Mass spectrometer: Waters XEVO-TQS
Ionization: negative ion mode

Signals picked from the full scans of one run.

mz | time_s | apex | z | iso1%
292.377 | 991 | 4.4e6 | - | -
198.717 | 991 | 4.1e6 | - | -
232.839 | 993 | 1.7e7 | - | -
232.647 | 993 | 1.7e7 | - | -
232.583 | 993 | 1.6e7 | - | -
256.783 | 993 | 1.3e7 | - | -
256.975 | 993 | 1.3e7 | - | -
172.532 | 993 | 1.3e7 | - | -
256.590 | 993 | 1.0e7 | - | -
197.116 | 993 | 9.0e6 | - | -
196.796 | 993 | 9.0e6 | - | -
339.045 | 993 | 8.9e6 | - | -
232.391 | 993 | 8.7e6 | - | -
154.862 | 993 | 8.4e6 | - | -
339.109 | 993 | 7.9e6 | - | -
293.081 | 993 | 7.6e6 | - | -
77.137 | 993 | 7.1e6 | - | -
293.145 | 993 | 6.9e6 | - | -
234.952 | 993 | 5.5e6 | - | -
292.569 | 993 | 5.2e6 | - | -
234.696 | 993 | 4.6e6 | - | -
233.864 | 993 | 4.0e6 | - | -
233.096 | 996 | 2.1e7 | - | -
232.711 | 996 | 2.1e7 | - | -
232.967 | 996 | 1.7e7 | - | -
232.775 | 996 | 1.7e7 | - | -
282.774 | 996 | 1.5e7 | - | -
256.911 | 996 | 1.5e7 | - | -
257.103 | 996 | 1.2e7 | - | -
257.039 | 996 | 1.2e7 | - | -
154.990 | 996 | 8.7e6 | - | -
310.749 | 996 | 7.7e6 | - | -
119.137 | 996 | 7.4e6 | - | -
338.789 | 996 | 7.3e6 | - | -
154.606 | 996 | 7.0e6 | - | -
257.295 | 996 | 6.5e6 | - | -
314.847 | 996 | 5.8e6 | - | -
292.312 | 996 | 4.9e6 | - | -
234.888 | 996 | 4.8e6 | - | -
314.782 | 996 | 4.7e6 | - | -
155.246 | 996 | 4.5e6 | - | -
234.760 | 996 | 4.3e6 | - | -
315.103 | 996 | 4.2e6 | - | -
227.270 | 996 | 3.8e6 | - | -
233.031 | 999 | 1.8e7 | - | -
232.903 | 999 | 1.7e7 | - | -
232.519 | 999 | 1.2e7 | - | -
292.953 | 999 | 9.1e6 | - | -
292.889 | 999 | 9.0e6 | - | -
293.017 | 999 | 8.4e6 | - | -
292.697 | 999 | 8.3e6 | - | -
292.633 | 999 | 7.9e6 | - | -
257.231 | 999 | 7.8e6 | - | -
314.654 | 999 | 6.8e6 | - | -
314.590 | 999 | 5.7e6 | - | -
292.505 | 999 | 5.2e6 | - | -
217.155 | 999 | 5.0e6 | - | -
257.359 | 999 | 4.9e6 | - | -
314.910 | 999 | 4.7e6 | - | -
280.725 | 999 | 4.5e6 | - | -
292.441 | 999 | 4.5e6 | - | -
314.462 | 999 | 4.4e6 | - | -
196.476 | 999 | 4.1e6 | - | -
232.327 | 999 | 4.0e6 | - | -
257.615 | 999 | 3.9e6 | - | -
233.160 | 1001 | 1.5e7 | - | -
233.224 | 1001 | 1.2e7 | - | -
232.455 | 1001 | 1.1e7 | - | -
196.860 | 1001 | 9.5e6 | - | -
233.288 | 1001 | 8.8e6 | - | -
292.761 | 1001 | 8.4e6 | - | -
257.423 | 1001 | 6.0e6 | - | -
314.718 | 1001 | 5.2e6 | - | -
221.188 | 1001 | 4.1e6 | - | -
257.167 | 1004 | 1.1e7 | - | -
216.963 | 1004 | 4.5e6 | - | -
233.800 | 1004 | 4.1e6 | - | -
258.767 | 1004 | 3.8e6 | - | -
233.672 | 1007 | 4.2e6 | - | -
235.080 | 1007 | 4.0e6 | - | -
217.219 | 1007 | 3.9e6 | - | -
256.462 | 1009 | 1.1e7 | - | -
256.526 | 1009 | 9.6e6 | - | -
315.039 | 1009 | 5.2e6 | - | -
235.016 | 1009 | 5.1e6 | - | -
314.526 | 1009 | 5.0e6 | - | -
311.966 | 1009 | 4.7e6 | - | -
256.655 | 1012 | 1.3e7 | - | -
256.398 | 1012 | 7.6e6 | - | -
154.478 | 1012 | 6.1e6 | - | -
337.060 | 1012 | 3.9e6 | - | -
256.847 | 1014 | 1.1e7 | - | -
274.772 | 1014 | 5.7e6 | - | -
314.975 | 1014 | 5.0e6 | - | -
140.713 | 1014 | 4.0e6 | - | -
256.718 | 1017 | 1.2e7 | - | -
141.161 | 1017 | 4.9e6 | - | -
338.597 | 1017 | 4.2e6 | - | -
216.899 | 1017 | 4.2e6 | - | -
336.740 | 1020 | 3.9e6 | - | -
339.173 | 1022 | 8.6e6 | - | -
338.725 | 1022 | 6.8e6 | - | -
280.853 | 1022 | 5.5e6 | - | -
196.668 | 1025 | 8.1e6 | - | -
168.627 | 1025 | 4.3e6 | - | -
339.237 | 1028 | 7.4e6 | - | -
324.577 | 1028 | 5.5e6 | - | -
336.804 | 1028 | 4.1e6 | - | -
292.825 | 1030 | 8.0e6 | - | -
296.794 | 1030 | 4.8e6 | - | -
170.612 | 1030 | 3.9e6 | - | -
221.060 | 1030 | 3.9e6 | - | -
179.062 | 1033 | 1.1e7 | - | -
198.909 | 1033 | 5.5e6 | - | -
337.124 | 1033 | 4.5e6 | - | -
284.118 | 1033 | 4.2e6 | - | -
213.057 | 1036 | 4.7e6 | - | -
325.345 | 1041 | 9.7e6 | - | -
254.542 | 1041 | 4.1e6 | - | -
336.996 | 1041 | 4.1e6 | - | -
283.542 | 1043 | 1.1e7 | - | -
281.173 | 1043 | 3.9e6 | - | -
325.153 | 1046 | 1.2e7 | - | -
277.140 | 1046 | 5.1e6 | - | -
269.266 | 1046 | 4.5e6 | - | -
168.883 | 1049 | 5.1e6 | - | -
280.981 | 1049 | 4.6e6 | - | -
275.220 | 1049 | 3.8e6 | - | -
325.025 | 1051 | 1.1e7 | - | -
199.165 | 1051 | 6.1e6 | - | -
150.893 | 1051 | 4.6e6 | - | -
169.203 | 1054 | 4.8e6 | - | -
116.640 | 1054 | 4.5e6 | - | -
297.370 | 1054 | 3.9e6 | - | -
293.273 | 1062 | 6.1e6 | - | -
297.178 | 1062 | 5.2e6 | - | -
185.336 | 1062 | 3.9e6 | - | -
280.725 | 1062 | 3.9e6 | - | -
274.900 | 1065 | 5.5e6 | - | -
284.182 | 1065 | 4.5e6 | - | -
150.701 | 1065 | 3.8e6 | - | -
339.301 | 1067 | 7.8e6 | - | -
143.018 | 1067 | 5.7e6 | - | -
256.142 | 1067 | 5.2e6 | - | -
199.293 | 1067 | 5.2e6 | - | -
221.252 | 1067 | 4.3e6 | - | -
294.937 | 1067 | 4.2e6 | - | -
238.985 | 1072 | 4.2e6 | - | -
283.222 | 1075 | 1.8e7 | - | -
254.670 | 1075 | 9.2e6 | - | -
281.173 | 1075 | 5.3e6 | - | -
221.124 | 1075 | 5.0e6 | - | -
284.054 | 1075 | 4.5e6 | - | -
283.734 | 1075 | 4.4e6 | - | -
284.246 | 1075 | 4.2e6 | - | -
151.085 | 1078 | 5.4e6 | - | -
293.401 | 1078 | 4.9e6 | - | -
217.027 | 1078 | 4.0e6 | - | -
338.981 | 1080 | 9.8e6 | - | -
156.911 | 1080 | 8.5e6 | - | -
310.813 | 1080 | 7.6e6 | - | -
256.078 | 1080 | 5.1e6 | - | -
143.274 | 1080 | 5.0e6 | - | -
241.738 | 1080 | 4.1e6 | - | -
224.901 | 1080 | 3.9e6 | - | -
325.473 | 1083 | 7.9e6 | - | -
277.204 | 1086 | 5.1e6 | - | -
198.781 | 1086 | 4.7e6 | - | -
151.149 | 1086 | 4.5e6 | - | -
293.465 | 1086 | 4.4e6 | - | -
277.140 | 1086 | 4.1e6 | - | -
336.868 | 1086 | 3.9e6 | - | -
282.902 | 1088 | 1.5e7 | - | -
157.167 | 1088 | 8.9e6 | - | -
283.606 | 1088 | 7.3e6 | - | -
226.950 | 1088 | 4.9e6 | - | -
142.698 | 1088 | 4.7e6 | - | -
283.158 | 1091 | 1.9e7 | - | -
282.966 | 1091 | 1.7e7 | - | -
311.133 | 1091 | 1.2e7 | - | -
338.917 | 1091 | 9.3e6 | - | -
338.853 | 1091 | 8.4e6 | - | -
197.308 | 1091 | 5.7e6 | - | -
277.076 | 1091 | 5.4e6 | - | -
283.286 | 1093 | 1.8e7 | - | -
283.030 | 1093 | 1.7e7 | - | -
283.414 | 1093 | 1.4e7 | - | -
178.806 | 1093 | 1.0e7 | - | -
137.640 | 1093 | 5.9e6 | - | -
254.606 | 1093 | 5.9e6 | - | -
255.950 | 1093 | 5.4e6 | - | -
255.694 | 1093 | 4.9e6 | - | -
281.045 | 1093 | 4.3e6 | - | -
276.628 | 1093 | 3.9e6 | - | -
324.833 | 1096 | 1.0e7 | - | -
156.783 | 1096 | 8.6e6 | - | -
138.152 | 1096 | 4.9e6 | - | -
198.845 | 1096 | 4.7e6 | - | -
185.144 | 1099 | 5.7e6 | - | -
339.493 | 1099 | 5.3e6 | - | -
